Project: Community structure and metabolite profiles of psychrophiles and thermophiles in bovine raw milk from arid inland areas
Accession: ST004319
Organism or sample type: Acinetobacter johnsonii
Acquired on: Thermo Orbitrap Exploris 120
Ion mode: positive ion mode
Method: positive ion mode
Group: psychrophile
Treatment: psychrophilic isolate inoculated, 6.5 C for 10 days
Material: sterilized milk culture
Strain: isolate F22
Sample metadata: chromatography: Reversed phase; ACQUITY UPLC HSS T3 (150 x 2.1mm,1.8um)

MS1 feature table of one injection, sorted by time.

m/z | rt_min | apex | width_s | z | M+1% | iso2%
301.200 | 5.07 | 1.1e5 | 3 | - | - | -
406.354 | 5.07 | 9.0e4 | 3 | 1 | 21 | -
450.380 | 5.07 | 4.0e4 | 2 | - | - | -
350.270 | 5.08 | 6.1e4 | 2 | - | - | -
219.175 | 5.08 | 1.0e5 | 3 | - | - | -
238.142 | 5.09 | 2.2e5 | 3 | - | - | -
216.160 | 5.09 | 2.1e5 | 3 | 1 | 10 | -
170.118 | 5.09 | 7.3e4 | 2 | - | - | -
376.203 | 5.09 | 5.5e4 | 2 | - | - | -
197.154 | 5.10 | 4.8e4 | 5 | - | - | -
179.144 | 5.10 | 4.4e4 | 5 | - | - | -
243.207 | 5.10 | 5.0e4 | 3 | - | - | -
190.127 | 5.11 | 4.0e4 | 3 | - | - | -
317.281 | 5.11 | 3.8e4 | 2 | - | - | -
271.275 | 5.11 | 5.1e4 | 2 | - | - | -
258.207 | 5.11 | 3.6e4 | 3 | - | - | -
235.131 | 5.12 | 2.3e5 | 3 | 1 | 13 | -
195.139 | 5.12 | 1.5e5 | 4 | - | - | -
230.176 | 5.12 | 4.4e4 | 3 | - | - | -
213.149 | 5.13 | 7.0e4 | 4 | - | - | -
173.165 | 5.13 | 4.6e4 | 3 | - | - | -
427.427 | 5.13 | 6.1e4 | 3 | - | - | -
686.203 | 5.13 | 4.6e4 | 21 | 1 | 40 | -
284.238 | 5.13 | 3.7e4 | 2 | - | - | -
330.301 | 5.13 | 3.6e4 | 2 | - | - | -
321.038 | 5.14 | 4.2e4 | 2 | - | - | -
442.339 | 5.14 | 3.6e4 | 6 | - | - | -
226.254 | 5.14 | 1.6e5 | 2 | 1 | 18 | -
315.431 | 5.14 | 4.4e4 | 4 | - | - | -
234.128 | 5.14 | 3.6e4 | 4 | - | - | -
296.257 | 5.15 | 2.3e5 | 2 | 1 | 15 | -
451.170 | 5.15 | 2.1e5 | 2 | 1 | 25 | -
137.046 | 5.15 | 3.8e4 | 13 | - | - | -
299.111 | 5.15 | 2.2e5 | 3 | 1 | 15 | -
411.177 | 5.15 | 2.0e5 | 3 | 1 | 19 | -
301.286 | 5.15 | 9.7e4 | 2 | - | - | -
378.323 | 5.15 | 7.6e4 | 3 | - | - | -
292.104 | 5.15 | 5.4e4 | 7 | - | - | -
337.199 | 5.15 | 1.1e5 | 2 | - | - | -
650.808 | 5.15 | 7.2e4 | 8 | - | - | -
334.296 | 5.16 | 4.0e5 | 2 | 1 | 18 | -
195.066 | 5.16 | 3.2e5 | 4 | 1 | 11 | -
545.372 | 5.16 | 9.0e4 | 2 | - | - | -
847.500 | 5.16 | 6.6e4 | 5 | - | - | -
248.163 | 5.16 | 3.9e4 | 3 | - | - | -
150.996 | 5.16 | 3.6e4 | 9 | - | - | -
292.192 | 5.16 | 3.6e4 | 5 | - | - | -
357.270 | 5.16 | 5.6e4 | 2 | - | - | -
100.014 | 5.16 | 5.3e4 | 7 | - | - | -
237.149 | 5.16 | 3.7e4 | 6 | - | - | -
401.045 | 5.17 | 4.7e4 | 4 | - | - | -
122.097 | 5.17 | 4.5e4 | 15 | - | - | -
303.885 | 5.17 | 3.9e4 | 4 | - | - | -
330.501 | 5.17 | 5.4e4 | 6 | - | - | -
273.168 | 5.17 | 5.3e4 | 8 | - | - | -
133.029 | 5.17 | 4.8e4 | 4 | - | - | -
384.310 | 5.18 | 2.4e5 | 3 | - | - | -
406.354 | 5.18 | 2.3e5 | 2 | 1 | 15 | -
428.337 | 5.18 | 5.7e4 | 2 | - | - | -
135.044 | 5.18 | 4.3e4 | 4 | - | - | -
240.197 | 5.18 | 7.9e4 | 3 | - | - | -
243.160 | 5.18 | 4.4e4 | 2 | - | - | -
440.333 | 5.18 | 4.2e4 | 3 | - | - | -
258.207 | 5.19 | 5.8e4 | 3 | - | - | -
281.248 | 5.19 | 3.7e4 | 5 | - | - | -
110.522 | 5.19 | 3.1e5 | 55 | - | - | -
186.222 | 5.19 | 2.7e5 | 3 | 1 | 19 | -
195.994 | 5.19 | 1.9e5 | 97 | - | - | -
560.346 | 5.19 | 1.9e5 | 2 | 1 | 30 | -
385.313 | 5.19 | 5.0e4 | 3 | - | - | -
582.328 | 5.19 | 4.4e4 | 2 | - | - | -
885.554 | 5.19 | 4.1e4 | 8 | - | - | -
361.237 | 5.19 | 3.7e4 | 2 | - | - | -
224.092 | 5.20 | 1.9e5 | 4 | - | - | -
360.233 | 5.20 | 9.2e4 | 3 | - | - | -
132.532 | 5.20 | 4.2e4 | 5 | - | - | -
102.034 | 5.20 | 3.7e5 | 8 | - | - | -
163.112 | 5.20 | 1.5e5 | 3 | - | - | -
300.218 | 5.20 | 1.2e5 | 3 | - | - | -
613.185 | 5.20 | 4.1e4 | 12 | - | - | -
542.886 | 5.20 | 3.7e4 | 5 | - | - | -
211.170 | 5.20 | 3.6e4 | 6 | - | - | -
325.061 | 5.21 | 2.4e5 | 2 | - | - | -
357.218 | 5.21 | 2.1e5 | 2 | 1 | 17 | -
354.226 | 5.21 | 1.7e5 | 2 | 1 | 28 | -
347.043 | 5.21 | 9.6e4 | 3 | - | - | -
786.603 | 5.21 | 5.6e4 | 6 | - | - | -
323.744 | 5.21 | 5.2e4 | 4 | - | - | -
196.087 | 5.21 | 4.5e4 | 3 | - | - | -
219.175 | 5.21 | 4.5e4 | 3 | - | - | -
226.160 | 5.21 | 4.4e4 | 7 | - | - | -
372.469 | 5.21 | 4.2e4 | 3 | - | - | -
851.551 | 5.21 | 4.1e4 | 5 | - | - | -
249.958 | 5.21 | 3.9e4 | 4 | - | - | -
163.133 | 5.21 | 3.9e4 | 3 | - | - | -
253.180 | 5.21 | 3.8e4 | 8 | - | - | -
288.256 | 5.21 | 2.7e5 | 2 | 1 | 13 | -
362.594 | 5.21 | 5.9e4 | 3 | - | - | -
401.045 | 5.21 | 4.9e4 | 2 | - | - | -
269.212 | 5.21 | 4.1e4 | 8 | - | - | -
288.307 | 5.22 | 4.0e5 | 3 | - | - | -
100.511 | 5.22 | 1.9e5 | 2 | - | - | -
291.299 | 5.22 | 9.9e4 | 3 | - | - | -
323.473 | 5.22 | 6.2e4 | 4 | - | - | -
209.154 | 5.22 | 5.8e4 | 5 | - | - | -
207.018 | 5.22 | 5.5e4 | 5 | - | - | -
847.301 | 5.22 | 5.5e4 | 5 | - | - | -
385.350 | 5.22 | 4.7e4 | 11 | - | - | -
245.260 | 5.22 | 4.2e4 | 2 | - | - | -
249.222 | 5.22 | 3.7e4 | 4 | - | - | -
759.225 | 5.22 | 3.6e4 | 3 | - | - | -
192.139 | 5.22 | 6.5e4 | 5 | - | - | -
758.223 | 5.22 | 4.5e4 | 4 | - | - | -
373.221 | 5.22 | 4.2e4 | 3 | - | - | -
288.176 | 5.23 | 2.0e5 | 2 | 1 | 24 | -
288.263 | 5.23 | 9.4e4 | 2 | - | - | -
855.502 | 5.23 | 7.7e4 | 6 | 1 | 62 | -
184.486 | 5.23 | 5.8e4 | 6 | - | - | -
664.459 | 5.23 | 4.9e4 | 5 | - | - | -
302.197 | 5.23 | 4.4e4 | 4 | - | - | -
163.035 | 5.23 | 3.8e4 | 3 | - | - | -
158.154 | 5.23 | 3.7e4 | 9 | - | - | -
391.836 | 5.23 | 1.7e5 | 3 | 2 | 55 | -
261.560 | 5.23 | 7.0e4 | 4 | 3 | 59 | -
163.076 | 5.23 | 6.6e4 | 6 | - | - | -
394.038 | 5.23 | 6.1e4 | 6 | - | - | -
252.159 | 5.23 | 3.9e4 | 3 | - | - | -
254.249 | 5.24 | 1.1e5 | 2 | - | - | -
112.520 | 5.24 | 6.4e4 | 4 | - | - | -
390.359 | 5.24 | 4.9e4 | 4 | - | - | -
244.248 | 5.24 | 4.3e4 | 3 | - | - | -
283.275 | 5.24 | 4.1e4 | 2 | - | - | -
235.133 | 5.24 | 8.4e4 | 2 | - | - | -
200.202 | 5.24 | 7.2e4 | 6 | - | - | -
241.134 | 5.24 | 3.8e4 | 2 | - | - | -
291.108 | 5.25 | 8.5e4 | 3 | - | - | -
307.098 | 5.25 | 6.9e4 | 2 | - | - | -
262.114 | 5.25 | 5.5e4 | 2 | - | - | -
112.021 | 5.25 | 4.8e4 | 2 | - | - | -
259.082 | 5.25 | 4.7e4 | 1 | - | - | -
185.093 | 5.25 | 4.0e4 | 6 | - | - | -
313.091 | 5.25 | 2.3e5 | 2 | - | - | -
100.511 | 5.25 | 1.8e5 | 2 | - | - | -
430.654 | 5.25 | 5.0e4 | 2 | - | - | -
265.179 | 5.25 | 4.9e4 | 2 | - | - | -
924.535 | 5.25 | 4.7e4 | 9 | - | - | -
117.960 | 5.25 | 3.6e4 | 3 | - | - | -
279.179 | 5.26 | 3.2e5 | 2 | - | - | -
213.147 | 5.26 | 1.1e5 | 5 | - | - | -
815.699 | 5.26 | 5.8e4 | 5 | - | - | -
650.608 | 5.26 | 5.1e4 | 7 | - | - | -
302.270 | 5.27 | 3.5e5 | 3 | 1 | 23 | -
130.050 | 5.27 | 2.6e5 | 177 | - | - | -
240.233 | 5.27 | 1.5e5 | 3 | - | - | -
388.306 | 5.27 | 1.0e5 | 2 | - | - | -
365.278 | 5.27 | 9.2e4 | 1 | - | - | -
274.093 | 5.27 | 7.5e4 | 8 | - | - | -
215.126 | 5.27 | 5.8e4 | 4 | - | - | -
187.127 | 5.27 | 5.8e4 | 2 | - | - | -
110.519 | 5.27 | 5.8e4 | 2 | - | - | -
716.523 | 5.27 | 5.3e4 | 6 | - | - | -
331.192 | 5.27 | 9.8e4 | 2 | - | - | -
167.999 | 5.27 | 9.8e4 | 11 | - | - | -
689.497 | 5.27 | 9.6e4 | 4 | - | - | -
330.250 | 5.27 | 6.7e4 | 4 | - | - | -
146.082 | 5.27 | 4.5e4 | 4 | - | - | -
119.014 | 5.28 | 3.2e5 | 25 | - | - | -
200.238 | 5.28 | 2.2e5 | 4 | - | - | -
583.560 | 5.28 | 1.4e5 | 1 | - | - | -
354.299 | 5.28 | 9.4e4 | 3 | - | - | -
330.501 | 5.28 | 8.5e4 | 5 | - | - | -
201.241 | 5.28 | 6.5e4 | 1 | - | - | -
102.092 | 5.28 | 5.2e4 | 4 | - | - | -
139.988 | 5.28 | 1.6e5 | 11 | - | - | -
101.509 | 5.28 | 6.9e4 | 4 | - | - | -
213.114 | 5.28 | 5.1e4 | 5 | - | - | -
332.297 | 5.29 | 1.3e5 | 7 | - | - | -
339.022 | 5.29 | 3.8e5 | 2 | - | - | -
261.111 | 5.29 | 3.2e5 | 3 | - | - | -
361.005 | 5.29 | 1.4e5 | 3 | - | - | -
258.243 | 5.29 | 1.3e5 | 3 | - | - | -
815.697 | 5.29 | 7.5e4 | 3 | - | - | -
265.179 | 5.29 | 6.9e4 | 1 | - | - | -
239.128 | 5.29 | 6.4e4 | 4 | - | - | -
130.534 | 5.29 | 5.7e4 | 4 | - | - | -
540.220 | 5.29 | 2.0e5 | 3 | 1 | 24 | -
172.170 | 5.29 | 1.1e5 | 5 | - | - | -
224.092 | 5.29 | 5.1e4 | 3 | - | - | -
562.203 | 5.30 | 8.8e4 | 4 | - | - | -
132.532 | 5.30 | 7.8e4 | 7 | - | - | -
124.040 | 5.30 | 6.5e4 | 21 | - | - | -
537.167 | 5.30 | 5.4e4 | 2 | - | - | -
664.459 | 5.30 | 4.7e4 | 3 | - | - | -
323.745 | 5.31 | 7.7e4 | 2 | - | - | -
225.197 | 5.31 | 7.1e4 | 1 | - | - | -
247.179 | 5.31 | 6.9e4 | 2 | - | - | -
108.023 | 5.31 | 6.6e4 | 9 | - | - | -
104.071 | 5.31 | 4.3e4 | 1 | - | - | -
787.607 | 5.31 | 3.9e4 | 1 | - | - | -
847.501 | 5.31 | 7.8e4 | 1 | - | - | -
186.982 | 5.31 | 7.6e4 | 17 | - | - | -
230.140 | 5.31 | 3.7e4 | 1 | - | - | -
330.250 | 5.32 | 8.6e4 | 7 | - | - | -
244.228 | 5.32 | 6.3e4 | 2 | - | - | -
111.969 | 5.32 | 5.4e4 | 13 | - | - | -
128.951 | 5.32 | 4.1e4 | 2 | - | - | -
152.007 | 5.32 | 6.5e4 | 2 | - | - | -
123.965 | 5.32 | 6.2e4 | 3 | - | - | -
267.061 | 5.33 | 8.1e4 | 1 | - | - | -
180.038 | 5.33 | 7.2e4 | 2 | - | - | -
405.370 | 5.33 | 6.5e4 | 3 | - | - | -
114.972 | 5.33 | 5.4e4 | 3 | - | - | -
293.172 | 5.33 | 4.3e4 | 3 | - | - | -
605.542 | 5.33 | 1.6e5 | 2 | - | - | -
143.034 | 5.33 | 6.3e4 | 7 | - | - | -
583.559 | 5.34 | 2.3e5 | 2 | 1 | 58 | -
118.528 | 5.34 | 1.4e5 | 1 | - | - | -
130.522 | 5.34 | 1.4e5 | 38 | - | - | -
167.107 | 5.34 | 1.4e5 | 3 | - | - | -
178.991 | 5.34 | 1.0e5 | 31 | - | - | -
270.280 | 5.34 | 9.8e4 | 4 | - | - | -
193.122 | 5.34 | 8.1e4 | 2 | - | - | -
100.014 | 5.34 | 5.0e4 | 7 | - | - | -
350.937 | 5.34 | 1.9e5 | 5 | - | - | -
323.243 | 5.34 | 1.8e5 | 19 | 2 | 60 | -
224.100 | 5.34 | 1.2e5 | 3 | - | - | -
108.023 | 5.34 | 1.1e5 | 1 | - | - | -
207.175 | 5.34 | 1.1e5 | 35 | - | - | -
439.299 | 5.34 | 6.3e4 | 4 | - | - | -
274.093 | 5.34 | 6.2e4 | 5 | - | - | -
102.034 | 5.35 | 2.9e5 | 8 | - | - | -
348.312 | 5.35 | 1.9e5 | 2 | - | - | -
504.369 | 5.35 | 1.1e5 | 3 | - | - | -
202.181 | 5.35 | 1.0e5 | 9 | - | - | -
363.197 | 5.35 | 8.7e4 | 2 | - | - | -
180.066 | 5.35 | 5.6e4 | 5 | - | - | -
131.534 | 5.35 | 1.9e5 | 2 | - | - | -
109.101 | 5.35 | 1.6e5 | 5 | - | - | -
847.701 | 5.35 | 1.2e5 | 3 | - | - | -
339.374 | 5.35 | 1.0e5 | 6 | - | - | -
242.285 | 5.35 | 8.8e4 | 2 | - | - | -
184.486 | 5.35 | 8.7e4 | 9 | - | - | -
155.107 | 5.35 | 6.1e4 | 2 | - | - | -
258.280 | 5.36 | 2.2e5 | 3 | - | - | -
109.023 | 5.36 | 2.2e5 | 68 | - | - | -
312.236 | 5.36 | 9.3e4 | 2 | - | - | -
328.122 | 5.36 | 8.8e4 | 3 | - | - | -
197.118 | 5.36 | 4.6e4 | 5 | - | - | -
292.104 | 5.36 | 4.4e4 | 10 | - | - | -
384.610 | 5.36 | 9.4e4 | 4 | 3 | 63 | -
263.163 | 5.36 | 6.7e4 | 4 | - | - | -
119.086 | 5.36 | 5.8e4 | 3 | - | - | -
151.076 | 5.36 | 5.7e4 | 3 | - | - | -
471.453 | 5.36 | 5.6e4 | 2 | - | - | -
123.081 | 5.36 | 4.8e4 | 4 | - | - | -
148.977 | 5.36 | 4.7e4 | 9 | - | - | -
268.189 | 5.37 | 1.7e5 | 4 | - | - | -
158.154 | 5.37 | 1.2e5 | 2 | - | - | -
200.147 | 5.37 | 1.0e5 | 2 | - | - | -
223.170 | 5.37 | 8.8e4 | 2 | - | - | -
133.102 | 5.37 | 8.1e4 | 3 | - | - | -
182.588 | 5.37 | 6.3e4 | 3 | - | - | -
180.990 | 5.37 | 5.4e4 | 3 | - | - | -
129.091 | 5.37 | 3.8e4 | 2 | - | - | -
229.181 | 5.37 | 3.8e5 | 4 | 1 | 15 | -
317.075 | 5.37 | 3.3e5 | 3 | 1 | 14 | -
376.343 | 5.37 | 6.0e4 | 2 | - | - | -
147.117 | 5.37 | 5.1e4 | 2 | - | - | -
195.066 | 5.37 | 4.1e4 | 11 | - | - | -
195.139 | 5.37 | 3.9e4 | 7 | - | - | -
146.082 | 5.37 | 3.6e4 | 10 | - | - | -
260.004 | 5.38 | 1.6e5 | 3 | - | - | -
415.172 | 5.38 | 1.5e5 | 2 | - | - | -
266.152 | 5.38 | 1.1e5 | 4 | - | - | -
301.031 | 5.38 | 8.0e4 | 3 | - | - | -
245.175 | 5.38 | 7.3e4 | 2 | - | - | -
162.075 | 5.38 | 5.4e4 | 2 | - | - | -
496.342 | 5.38 | 4.6e4 | 9 | - | - | -
315.431 | 5.38 | 4.4e4 | 8 | - | - | -
332.096 | 5.38 | 4.0e4 | 13 | - | - | -
283.264 | 5.38 | 3.8e4 | 17 | - | - | -
681.485 | 5.38 | 3.5e4 | 7 | - | - | -
107.049 | 5.38 | 1.3e5 | 3 | - | - | -
351.271 | 5.38 | 1.1e5 | 6 | - | - | -
469.180 | 5.38 | 1.0e5 | 2 | - | - | -
340.121 | 5.38 | 5.0e4 | 2 | - | - | -
119.090 | 5.38 | 3.8e4 | 12 | - | - | -
143.082 | 5.38 | 3.7e4 | 5 | - | - | -
394.288 | 5.38 | 3.6e4 | 4 | - | - | -
135.081 | 5.39 | 1.9e5 | 3 | - | - | -
273.254 | 5.39 | 1.7e5 | 3 | - | - | -
384.276 | 5.39 | 1.5e5 | 4 | - | - | -
387.323 | 5.39 | 1.2e5 | 2 | - | - | -
227.126 | 5.39 | 9.8e4 | 3 | - | - | -
337.264 | 5.39 | 9.1e4 | 6 | - | - | -
349.200 | 5.39 | 4.0e4 | 5 | - | - | -
293.174 | 5.39 | 3.8e4 | 3 | - | - | -
135.117 | 5.39 | 3.5e4 | 2 | - | - | -
430.989 | 5.39 | 6.3e4 | 4 | - | - | -
313.200 | 5.39 | 6.2e4 | 3 | - | - | -
667.952 | 5.39 | 5.9e4 | 5 | 2 | 92 | -
267.785 | 5.39 | 5.3e4 | 3 | - | - | -
152.995 | 5.39 | 4.4e4 | 4 | - | - | -
293.212 | 5.39 | 3.7e4 | 5 | - | - | -
369.600 | 5.40 | 1.2e5 | 4 | 3 | 76 | -
200.238 | 5.40 | 9.0e4 | 3 | - | - | -
114.017 | 5.40 | 3.9e4 | 3 | - | - | -
225.132 | 5.40 | 5.7e4 | 17 | - | - | -
272.259 | 5.41 | 2.5e5 | 3 | - | - | -
362.328 | 5.41 | 1.3e5 | 3 | - | - | -
542.675 | 5.41 | 4.1e4 | 5 | - | - | -
114.972 | 5.41 | 3.6e4 | 16 | - | - | -
263.060 | 5.41 | 8.5e4 | 3 | - | - | -
528.265 | 5.41 | 5.3e4 | 2 | - | - | -
263.685 | 5.41 | 3.8e4 | 2 | - | - | -
248.144 | 5.41 | 5.8e4 | 4 | - | - | -
348.283 | 5.41 | 4.7e4 | 2 | - | - | -
419.167 | 5.41 | 4.5e4 | 3 | - | - | -
645.477 | 5.41 | 4.1e4 | 13 | 2 | 96 | -
254.212 | 5.42 | 2.2e5 | 2 | 1 | 15 | -
272.223 | 5.42 | 1.5e5 | 3 | 1 | 17 | -
195.102 | 5.42 | 1.4e5 | 3 | - | - | -
847.902 | 5.42 | 6.1e4 | 5 | - | - | -
165.091 | 5.42 | 5.6e4 | 3 | - | - | -
294.205 | 5.42 | 4.8e4 | 2 | - | - | -
237.149 | 5.42 | 4.5e4 | 6 | - | - | -
262.179 | 5.43 | 2.0e5 | 3 | 1 | 12 | -
268.264 | 5.43 | 1.6e5 | 2 | 1 | 20 | -
240.197 | 5.43 | 1.2e5 | 3 | - | - | -
192.139 | 5.43 | 1.2e5 | 4 | - | - | -
200.165 | 5.43 | 5.2e4 | 4 | - | - | -
424.123 | 5.43 | 5.0e4 | 4 | - | - | -
269.212 | 5.43 | 6.5e4 | 7 | - | - | -
257.176 | 5.43 | 3.6e4 | 2 | - | - | -
390.359 | 5.44 | 4.4e4 | 2 | - | - | -
282.911 | 5.44 | 3.7e4 | 14 | - | - | -
509.278 | 5.44 | 4.9e4 | 2 | - | - | -
130.967 | 5.44 | 4.4e4 | 14 | - | - | -
346.333 | 5.45 | 2.0e5 | 3 | 1 | 22 | -
178.123 | 5.45 | 4.3e4 | 9 | - | - | -
339.327 | 5.45 | 3.6e4 | 11 | - | - | -
238.157 | 5.45 | 3.6e4 | 2 | - | - | -
454.339 | 5.45 | 5.4e4 | 2 | - | - | -
410.312 | 5.45 | 5.0e4 | 2 | - | - | -
165.983 | 5.45 | 4.2e4 | 14 | - | - | -
198.186 | 5.45 | 3.5e4 | 3 | - | - | -
112.520 | 5.46 | 5.0e4 | 2 | - | - | -
459.294 | 5.46 | 4.5e4 | 2 | - | - | -
498.365 | 5.46 | 4.0e4 | 2 | - | - | -
370.138 | 5.46 | 3.7e4 | 2 | - | - | -
330.301 | 5.46 | 3.6e5 | 2 | 1 | 20 | -
554.236 | 5.46 | 1.8e5 | 3 | 1 | 29 | -
266.174 | 5.46 | 5.8e4 | 3 | - | - | -
365.183 | 5.46 | 4.5e4 | 2 | - | - | -
576.218 | 5.47 | 8.4e4 | 3 | - | - | -
273.263 | 5.47 | 4.2e4 | 7 | - | - | -
256.192 | 5.47 | 4.0e4 | 3 | - | - | -
214.254 | 5.47 | 1.2e5 | 2 | - | - | -
265.179 | 5.47 | 3.7e4 | 7 | - | - | -
321.920 | 5.48 | 8.8e4 | 10 | - | - | -
449.793 | 5.48 | 4.8e4 | 2 | 2 | 47 | -
140.069 | 5.49 | 1.9e5 | 17 | - | - | -
224.064 | 5.49 | 7.5e4 | 2 | - | - | -
181.123 | 5.49 | 7.3e4 | 5 | - | - | -
225.061 | 5.49 | 6.9e4 | 2 | - | - | -
327.142 | 5.50 | 2.6e5 | 2 | 1 | 16 | -
403.295 | 5.50 | 7.5e4 | 2 | - | - | -
424.323 | 5.50 | 6.7e4 | 2 | 1 | 35 | -
259.155 | 5.50 | 6.7e4 | 2 | - | - | -
381.313 | 5.50 | 5.2e4 | 2 | - | - | -
185.081 | 5.50 | 5.2e4 | 2 | - | - | -
481.875 | 5.50 | 4.5e4 | 7 | - | - | -
305.160 | 5.50 | 1.8e5 | 3 | - | - | -
321.586 | 5.50 | 1.3e5 | 10 | - | - | -
175.112 | 5.50 | 8.2e4 | 2 | - | - | -
203.092 | 5.50 | 3.5e4 | 1 | - | - | -
401.297 | 5.51 | 1.6e5 | 3 | 2 | 48 | -
252.139 | 5.51 | 5.1e4 | 2 | - | - | -
386.255 | 5.51 | 4.7e4 | 3 | - | - | -
391.210 | 5.52 | 1.9e5 | 3 | 1 | 25 | -
321.147 | 5.52 | 1.1e5 | 3 | - | - | -
255.160 | 5.52 | 8.6e4 | 3 | - | - | -
140.996 | 5.52 | 3.9e4 | 15 | - | - | -
286.311 | 5.52 | 1.5e5 | 3 | 1 | 20 | -
847.301 | 5.52 | 1.0e5 | 4 | - | - | -
362.327 | 5.52 | 6.3e4 | 3 | - | - | -
402.323 | 5.53 | 1.6e5 | 2 | 1 | 24 | -
324.289 | 5.53 | 3.6e4 | 2 | - | - | -
179.107 | 5.53 | 8.0e4 | 3 | - | - | -
346.296 | 5.53 | 7.2e4 | 2 | - | - | -
193.123 | 5.53 | 3.9e4 | 3 | - | - | -
368.314 | 5.54 | 7.6e4 | 2 | - | - | -
847.099 | 5.54 | 7.5e4 | 1 | - | - | -
329.317 | 5.54 | 3.7e4 | 2 | - | - | -
665.268 | 5.54 | 7.6e4 | 3 | - | - | -
453.370 | 5.54 | 4.4e4 | 2 | - | - | -
102.092 | 5.54 | 4.3e4 | 8 | - | - | -
104.107 | 5.54 | 4.0e4 | 5 | - | - | -
374.272 | 5.55 | 1.4e5 | 5 | 3 | 60 | -
327.106 | 5.55 | 1.2e5 | 3 | - | - | -
